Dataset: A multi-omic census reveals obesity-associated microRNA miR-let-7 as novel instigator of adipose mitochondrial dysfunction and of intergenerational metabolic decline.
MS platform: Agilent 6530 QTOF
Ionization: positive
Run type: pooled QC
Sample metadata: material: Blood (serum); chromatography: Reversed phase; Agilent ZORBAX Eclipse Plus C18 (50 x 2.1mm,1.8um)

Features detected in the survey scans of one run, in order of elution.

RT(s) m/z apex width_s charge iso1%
301 337.162 1.2e3 2 - -
302 846.049 7.0e2 2 - -
302 867.364 1.1e3 3 - -
303 673.231 7.4e2 2 - -
303 505.182 1.5e3 2 - -
303 100.076 1.5e3 8 - -
304 549.206 1.2e3 3 - -
304 143.032 7.3e2 6 - -
304 260.165 1.7e3 2 - -
304 484.139 1.6e3 2 - -
304 171.102 1.2e3 2 - -
305 499.109 1.0e3 3 - -
305 937.277 3.2e3 2 1 46
305 462.324 2.5e3 2 - -
305 931.255 2.4e3 2 1 50
305 493.093 2.7e3 3 1 30
305 124.999 2.1e3 2 - -
305 915.287 2.1e3 2 1 44
305 165.092 1.4e3 2 - -
305 122.060 1.1e3 2 - -
306 77.039 1.4e3 3 - -
306 290.139 1.0e3 2 - -
306 247.053 1.0e3 2 - -
306 972.941 7.0e2 2 - -
308 969.133 8.5e2 3 - -
309 1019.304 1.1e3 2 - -
309 169.025 8.5e2 2 - -
309 537.119 2.6e3 3 1 29
309 124.999 1.4e3 8 - -
309 965.331 7.4e2 2 - -
310 543.140 1.4e3 3 - -
310 1025.325 1.3e3 2 1 46
310 543.133 1.6e3 3 - -
310 1031.336 7.8e2 2 - -
310 395.149 2.2e3 4 - -
311 122.053 1.0e3 4 - -
311 163.133 3.9e3 2 - -
311 185.114 1.6e3 3 - -
311 107.072 1.1e3 2 - -
311 169.027 7.3e2 5 - -
